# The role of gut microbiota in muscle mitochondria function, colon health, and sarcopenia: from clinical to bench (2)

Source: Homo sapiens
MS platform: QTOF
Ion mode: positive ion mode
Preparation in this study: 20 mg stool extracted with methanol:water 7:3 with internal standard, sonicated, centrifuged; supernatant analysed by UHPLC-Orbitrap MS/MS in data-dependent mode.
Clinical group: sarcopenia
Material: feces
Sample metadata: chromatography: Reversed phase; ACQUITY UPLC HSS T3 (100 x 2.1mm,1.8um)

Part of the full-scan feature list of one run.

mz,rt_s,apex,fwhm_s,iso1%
112.087,41,2.2e4,2,-
95.061,41,8.7e3,2,-
102.092,41,2.0e3,3,-
278.952,42,1.5e4,2,15
360.955,42,1.8e3,3,-
376.929,42,1.5e4,2,12
136.940,42,7.4e3,3,-
223.024,42,2.0e3,2,-
463.011,42,1.9e3,2,-
296.066,44,8.2e3,2,-
341.111,44,4.8e3,1,-
251.079,44,2.7e3,3,-
303.155,44,1.1e5,3,8
319.150,44,2.0e4,2,12
317.170,44,3.0e3,3,-
146.165,44,1.9e3,2,-
203.087,47,2.0e4,3,6
278.952,47,2.3e3,3,-
376.928,47,2.3e3,2,-
145.170,47,2.0e3,3,-
279.998,47,3.1e3,2,-
199.084,48,5.7e3,3,10
104.108,48,6.7e4,3,4
170.058,48,6.0e4,3,4
301.153,48,2.3e4,2,9
235.202,48,1.8e4,2,11
198.089,48,2.1e3,2,-
192.053,48,1.8e3,2,-
213.123,49,1.4e4,3,8
344.218,49,2.6e3,2,19
182.058,49,2.5e3,2,-
243.134,49,2.1e3,3,-
183.112,49,2.1e3,3,-
146.154,49,1.9e4,2,7
94.065,49,7.5e3,2,-
123.092,49,4.8e3,3,-
227.139,49,3.5e3,3,-
179.147,49,3.2e3,3,-
188.176,49,3.1e3,2,-
153.102,49,2.1e3,2,-
132.102,50,9.5e4,2,3
145.134,50,5.5e4,3,6
138.055,50,3.2e4,2,5
154.097,50,2.0e4,3,7
291.228,50,2.0e4,2,11
165.131,50,2.0e4,4,6
144.102,50,1.5e4,2,6
128.107,50,5.4e3,4,7
146.117,50,3.8e3,3,-
118.086,50,3.3e3,3,-
297.180,50,1.9e3,2,-
149.107,50,1.8e3,3,-
160.134,50,5.5e5,3,6
155.082,50,6.3e3,2,7
101.060,50,6.1e3,3,-
230.186,51,7.1e3,3,9
217.155,51,6.1e3,3,-
130.087,51,5.0e3,2,-
186.087,51,4.9e3,2,-
168.113,52,4.1e4,2,5
175.144,52,2.5e3,4,-
303.155,52,1.0e4,2,-
170.057,52,2.1e3,3,-
129.013,53,7.2e3,7,-
130.012,53,2.1e3,7,-
239.026,53,1.0e5,5,13
161.012,53,2.9e4,6,12
146.165,53,2.9e4,2,6
381.037,53,2.1e4,3,27
303.023,53,5.9e3,3,33
129.138,53,4.2e3,3,-
119.118,53,2.5e3,4,-
397.015,54,5.6e3,4,19
319.001,54,4.3e3,4,22
336.089,54,1.8e3,2,-
86.097,54,1.4e5,3,3
112.087,54,1.1e5,3,3
95.061,54,7.5e4,3,4
255.004,54,4.4e4,8,5
103.123,54,8.0e3,3,6
228.028,54,3.8e3,2,-
447.167,54,2.5e3,2,-
145.170,54,2.0e3,3,-
188.176,55,5.2e4,3,6
176.989,55,3.3e4,7,3
126.103,55,1.4e4,3,5
83.060,55,8.9e3,3,4
109.076,55,7.2e3,4,7
98.975,55,6.3e3,8,-
156.149,55,3.1e3,3,-
171.150,55,3.1e3,3,-
202.191,55,1.8e4,4,9
90.507,55,1.9e3,7,-
121.501,56,3.7e3,7,-
257.000,56,2.5e3,8,-
235.180,56,2.5e3,3,-
213.124,56,3.6e4,3,7
90.007,56,1.2e4,7,-
82.494,56,5.0e3,7,-
91.005,56,2.7e3,7,-
101.004,56,2.5e3,12,-
287.160,56,2.1e3,3,-
94.065,56,2.0e3,3,-
243.134,57,4.9e3,3,-
102.092,57,2.6e3,6,-
132.138,57,2.4e3,3,-
301.140,57,2.3e3,3,20
72.081,57,5.1e4,3,4
84.081,57,1.0e4,3,5
143.118,57,1.0e4,2,6
246.181,57,4.0e3,4,12
187.108,57,3.4e3,3,-
100.076,57,3.0e3,6,-
90.483,57,2.4e3,8,-
287.244,57,2.1e3,4,-
257.149,57,2.0e3,3,-
227.139,58,1.8e4,2,7
97.995,58,6.5e3,9,-
183.112,58,5.1e3,2,12
216.207,58,2.7e3,2,-
118.086,58,2.7e3,3,-
58.988,58,2.2e3,11,-
137.002,58,1.9e3,13,-
153.102,59,3.9e3,5,-
135.091,59,2.4e3,4,-
160.134,59,4.9e5,3,6
79.022,59,4.0e5,12,1
154.098,59,1.7e5,3,5
101.060,59,7.1e3,3,7
136.087,59,3.3e3,3,-
144.103,60,1.4e4,3,-
251.975,60,4.5e3,5,11
63.999,60,2.7e3,12,-
192.962,60,2.4e3,6,-
130.087,60,1.8e3,7,-
146.154,60,4.5e4,3,6
123.092,61,1.3e4,3,5
179.147,61,1.0e4,2,10
155.082,61,5.7e3,3,9
86.097,61,3.2e5,3,3
109.076,61,4.1e3,3,-
197.128,61,1.9e3,7,-
145.134,62,3.3e5,2,5
128.107,62,3.6e4,2,6
149.107,62,1.0e4,3,10
157.133,62,4.3e3,3,-
194.118,62,4.1e3,3,-
69.070,62,2.6e3,3,-
167.117,62,5.1e3,3,-
175.144,63,1.4e4,3,9
137.107,63,7.8e3,4,8
217.155,63,6.0e3,2,10
139.050,64,1.9e3,3,-
168.114,65,2.8e5,6,5
95.061,65,3.7e4,6,5
150.102,65,3.6e3,6,10
112.087,66,2.3e4,6,-
230.187,66,3.3e4,3,8
173.165,66,2.0e3,3,-
227.139,67,2.3e3,4,-
145.134,68,6.8e4,3,-
124.039,68,1.1e4,3,-
137.046,68,1.1e4,3,-
195.113,68,3.4e3,4,-
182.081,68,2.7e3,3,-
226.110,68,2.1e3,2,-
279.134,68,2.0e3,3,-
317.182,68,3.1e3,3,-
180.102,68,3.0e3,4,-
200.102,68,2.3e3,4,-
83.060,68,1.8e3,6,-
182.129,69,8.1e3,4,7
116.071,69,4.5e3,4,-
165.131,69,2.4e3,5,-
186.124,69,2.1e3,4,-
220.119,69,4.2e3,3,-
215.102,69,4.0e3,3,10
230.113,70,2.5e3,8,-
251.974,70,2.0e3,18,-
153.035,70,1.4e4,2,6
125.040,70,5.5e3,3,-
97.045,70,2.6e3,3,-
69.070,71,2.3e3,8,-
159.150,72,8.5e5,6,7
86.097,72,1.4e5,5,4
142.123,72,6.7e4,5,5
236.128,72,2.4e4,5,11
132.102,72,1.6e4,4,5
181.132,72,4.0e3,5,-
103.123,72,6.2e3,6,8
74.061,72,1.8e3,8,-
229.154,74,4.9e3,4,-
187.155,74,2.2e3,5,-
178.123,74,1.9e3,5,-
142.098,75,3.6e3,4,-
317.181,75,1.9e3,5,14
166.073,75,2.9e4,4,5
240.087,75,6.6e3,3,14
240.134,75,2.4e3,4,-
178.090,75,1.9e3,3,-
